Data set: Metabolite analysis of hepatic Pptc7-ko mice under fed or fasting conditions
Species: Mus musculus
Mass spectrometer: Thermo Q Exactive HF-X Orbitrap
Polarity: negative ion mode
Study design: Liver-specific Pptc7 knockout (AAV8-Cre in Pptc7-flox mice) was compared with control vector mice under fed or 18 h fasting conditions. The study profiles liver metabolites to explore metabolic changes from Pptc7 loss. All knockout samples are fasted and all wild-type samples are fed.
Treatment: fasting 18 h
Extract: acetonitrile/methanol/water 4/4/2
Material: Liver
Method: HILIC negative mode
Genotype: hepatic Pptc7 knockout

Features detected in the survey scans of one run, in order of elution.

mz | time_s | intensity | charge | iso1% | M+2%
154.876 | 713 | 7.1e5 | - | - | -
134.046 | 714 | 1.7e6 | - | - | -
309.087 | 715 | 1.9e6 | 1 | 12 | -
116.024 | 715 | 1.6e6 | - | - | -
347.043 | 715 | 1.4e6 | - | - | -
384.999 | 715 | 9.5e5 | - | - | -
112.051 | 715 | 1.0e6 | - | - | -
156.952 | 717 | 2.4e6 | 1 | 8 | -
330.879 | 717 | 2.1e6 | - | - | -
158.993 | 717 | 5.5e6 | 1 | 4 | 8
256.966 | 717 | 5.0e6 | 1 | 7 | 5
156.954 | 717 | 3.3e6 | 1 | 6 | 8
428.856 | 717 | 1.8e6 | 1 | 7 | 32
408.911 | 717 | 1.6e6 | 1 | 10 | -
406.867 | 717 | 1.3e6 | - | - | -
292.923 | 717 | 1.3e6 | - | - | -
338.929 | 717 | 9.7e5 | - | - | -
132.945 | 717 | 8.9e5 | - | - | -
602.821 | 717 | 8.6e5 | 1 | 29 | -
453.896 | 717 | 8.6e5 | 1 | 25 | -
504.845 | 717 | 7.9e5 | - | - | -
187.001 | 717 | 7.3e5 | - | - | -
646.876 | 718 | 4.4e6 | 1 | 15 | 45
532.925 | 718 | 3.3e6 | 1 | 15 | 31
139.975 | 718 | 2.6e6 | 1 | 4 | 9
368.911 | 718 | 1.8e6 | 1 | 13 | 20
390.901 | 718 | 9.7e5 | - | - | -
356.940 | 718 | 9.7e5 | - | - | -
454.918 | 718 | 9.4e5 | - | - | -
526.833 | 718 | 8.9e5 | - | - | -
686.811 | 718 | 8.6e5 | - | - | -
355.919 | 718 | 8.4e5 | - | - | -
436.906 | 718 | 6.9e5 | - | - | -
252.039 | 718 | 6.4e5 | - | - | -
744.853 | 718 | 1.3e6 | 1 | 20 | 57
330.956 | 718 | 7.5e5 | - | - | -
428.877 | 718 | 6.5e5 | - | - | -
466.888 | 719 | 1.9e6 | - | - | -
630.902 | 719 | 1.5e6 | - | - | -
310.934 | 719 | 1.3e6 | - | - | -
564.866 | 719 | 1.2e6 | 1 | 19 | 31
157.475 | 719 | 1.0e6 | - | - | -
156.507 | 719 | 1.0e6 | - | - | -
506.888 | 719 | 9.8e5 | - | - | -
136.990 | 719 | 8.7e5 | - | - | -
156.511 | 719 | 7.6e5 | - | - | -
308.890 | 719 | 7.3e5 | - | - | -
157.471 | 719 | 7.2e5 | - | - | -
552.896 | 719 | 6.9e5 | - | - | -
588.834 | 719 | 6.7e5 | - | - | -
468.886 | 719 | 6.4e5 | - | - | -
388.911 | 719 | 6.0e5 | - | - | -
157.576 | 721 | 6.0e5 | - | - | -
337.974 | 722 | 1.0e6 | - | - | -
289.140 | 723 | 7.7e5 | - | - | -
91.029 | 723 | 1.1e6 | - | - | -
162.939 | 724 | 3.4e6 | - | - | -
614.927 | 724 | 6.6e5 | - | - | -
516.950 | 725 | 1.7e6 | 1 | 16 | 20
338.968 | 725 | 1.5e6 | 1 | 10 | -
314.905 | 725 | 8.0e5 | - | - | -
390.893 | 725 | 7.2e5 | - | - | -
392.937 | 725 | 6.7e5 | - | - | -
420.971 | 725 | 7.3e5 | - | - | -
598.953 | 725 | 6.9e5 | - | - | -
376.963 | 725 | 6.7e5 | - | - | -
140.985 | 727 | 3.4e6 | - | - | -
500.977 | 728 | 2.2e6 | 1 | 13 | 23
582.980 | 728 | 1.2e6 | - | - | -
140.606 | 728 | 1.1e6 | - | - | -
141.427 | 728 | 1.1e6 | - | - | -
374.919 | 728 | 8.7e5 | - | - | -
278.986 | 728 | 7.1e5 | - | - | -
380.934 | 728 | 7.0e5 | - | - | -
419.977 | 728 | 6.8e5 | - | - | -
225.994 | 728 | 6.8e5 | - | - | -
194.939 | 728 | 6.8e5 | - | - | -
157.027 | 728 | 6.0e5 | - | - | -
485.003 | 728 | 4.5e6 | 1 | 13 | 8
360.989 | 728 | 1.0e6 | - | - | -
298.931 | 728 | 9.5e5 | - | - | -
140.608 | 728 | 7.9e5 | - | - | -
456.923 | 728 | 6.2e5 | - | - | -
222.804 | 729 | 6.7e5 | - | - | -
551.032 | 730 | 2.0e6 | 1 | 21 | -
567.006 | 730 | 1.8e6 | 1 | 19 | 11
345.015 | 730 | 1.4e6 | 1 | 9 | -
263.012 | 730 | 1.1e6 | - | - | -
116.971 | 730 | 1.1e6 | - | - | -
122.021 | 730 | 1.1e6 | - | - | -
649.009 | 730 | 8.3e5 | - | - | -
442.992 | 730 | 6.7e5 | - | - | -
141.515 | 730 | 6.4e5 | - | - | -
127.996 | 730 | 6.3e5 | - | - | -
181.009 | 730 | 1.7e6 | - | - | -
282.957 | 730 | 1.2e6 | - | - | -
358.945 | 730 | 9.9e5 | - | - | -
427.018 | 730 | 6.7e5 | - | - | -
209.004 | 730 | 6.6e5 | - | - | -
291.007 | 730 | 6.0e5 | - | - | -
99.005 | 731 | 2.0e6 | - | - | -
260.975 | 731 | 1.0e6 | - | - | -
178.972 | 731 | 3.8e6 | - | - | -
136.990 | 731 | 1.1e6 | - | - | -
364.960 | 731 | 6.3e5 | - | - | -
276.942 | 732 | 9.4e5 | - | - | -
68.013 | 732 | 6.7e5 | - | - | -
440.949 | 732 | 6.4e5 | - | - | -
141.428 | 732 | 7.3e5 | - | - | -
91.029 | 734 | 9.4e5 | - | - | -
140.928 | 734 | 7.0e5 | - | - | -
141.126 | 735 | 1.7e6 | - | - | -
140.908 | 736 | 4.2e6 | 1 | 4 | -
82.953 | 736 | 1.8e6 | - | - | -
114.935 | 736 | 7.3e5 | - | - | -
99.006 | 736 | 1.0e6 | - | - | -
156.862 | 736 | 8.8e5 | - | - | -
141.123 | 737 | 2.2e6 | 1 | 4 | -
79.956 | 737 | 1.5e6 | - | - | -
146.850 | 737 | 7.5e5 | - | - | -
148.969 | 737 | 7.3e5 | - | - | -
123.901 | 738 | 6.4e5 | - | - | -
114.935 | 738 | 7.0e5 | - | - | -
387.117 | 741 | 1.6e6 | 1 | 15 | -
103.039 | 741 | 1.4e6 | - | - | -
74.024 | 744 | 1.1e6 | - | - | -
133.013 | 744 | 9.5e5 | - | - | -
79.956 | 745 | 2.2e6 | - | - | -
202.938 | 745 | 2.0e6 | 1 | 6 | 41
155.124 | 745 | 9.2e5 | - | - | -
103.039 | 745 | 1.4e6 | - | - | -
330.901 | 745 | 9.0e5 | 1 | 17 | 17
221.060 | 746 | 2.2e6 | 1 | 7 | 5
337.001 | 746 | 6.7e5 | - | - | -
136.990 | 746 | 1.6e6 | - | - | -
96.975 | 747 | 1.3e6 | - | - | -
82.953 | 748 | 2.3e6 | - | - | -
253.086 | 749 | 3.0e6 | 1 | 8 | 5
140.985 | 749 | 1.0e6 | - | - | -
174.946 | 750 | 2.7e6 | - | - | -
123.901 | 751 | 6.1e5 | - | - | -
84.950 | 752 | 9.9e5 | - | - | -
74.024 | 752 | 9.5e5 | - | - | -
218.139 | 755 | 7.6e5 | - | - | -
124.006 | 755 | 1.5e6 | - | - | -
114.935 | 756 | 6.4e5 | - | - | -
82.953 | 756 | 2.8e6 | - | - | -
103.039 | 756 | 1.5e6 | - | - | -
154.876 | 757 | 1.4e6 | - | - | -
91.029 | 757 | 1.2e6 | - | - | -
140.985 | 757 | 1.2e6 | - | - | -
155.128 | 757 | 6.6e5 | - | - | -
116.927 | 757 | 6.4e5 | - | - | -
312.060 | 757 | 5.6e6 | 1 | 9 | -
114.935 | 760 | 6.0e5 | - | - | -
140.907 | 760 | 1.4e6 | - | - | -
76.969 | 760 | 8.8e5 | - | - | -
103.039 | 766 | 1.5e6 | - | - | -
140.985 | 767 | 1.3e6 | - | - | -
140.908 | 767 | 1.3e6 | - | - | -
141.048 | 767 | 5.9e5 | - | - | -
124.006 | 771 | 1.8e6 | - | - | -
217.989 | 772 | 5.4e6 | - | - | -
222.014 | 772 | 4.1e6 | - | - | -
295.966 | 772 | 4.0e6 | - | - | -
373.943 | 772 | 1.0e6 | 1 | 18 | 11
391.954 | 772 | 6.6e5 | - | - | -
355.933 | 772 | 6.5e5 | 1 | 22 | -
133.013 | 772 | 1.6e6 | - | - | -
313.977 | 772 | 7.5e5 | - | - | -
114.935 | 774 | 6.2e5 | - | - | -
124.006 | 778 | 1.7e6 | - | - | -
140.985 | 779 | 1.0e6 | - | - | -
103.039 | 781 | 1.6e6 | 1 | 5 | -
154.027 | 783 | 1.4e6 | - | - | -
84.950 | 785 | 1.2e6 | - | - | -
155.124 | 785 | 9.4e5 | - | - | -
173.102 | 785 | 9.1e5 | - | - | -
232.694 | 785 | 7.1e5 | - | - | -
172.810 | 786 | 1.4e6 | - | - | -
141.123 | 788 | 6.8e5 | - | - | -
116.927 | 789 | 7.9e5 | - | - | -
154.965 | 789 | 6.0e5 | - | - | -
133.013 | 791 | 1.8e6 | - | - | -
252.924 | 793 | 1.4e6 | - | - | -
234.914 | 793 | 6.6e5 | - | - | -
114.935 | 795 | 6.3e5 | - | - | -
76.969 | 797 | 9.7e5 | - | - | -
154.966 | 797 | 6.4e5 | - | - | -
79.956 | 799 | 7.3e5 | - | - | -
154.876 | 799 | 1.5e6 | - | - | -
172.810 | 799 | 1.4e6 | - | - | -
155.124 | 799 | 7.6e5 | - | - | -
136.990 | 800 | 2.0e6 | - | - | -
155.037 | 800 | 6.2e5 | - | - | -
133.013 | 802 | 1.7e6 | - | - | -
194.058 | 803 | 7.8e5 | - | - | -
116.024 | 803 | 1.2e6 | - | - | -
124.006 | 805 | 1.6e6 | - | - | -
133.013 | 806 | 1.5e6 | 1 | 7 | -
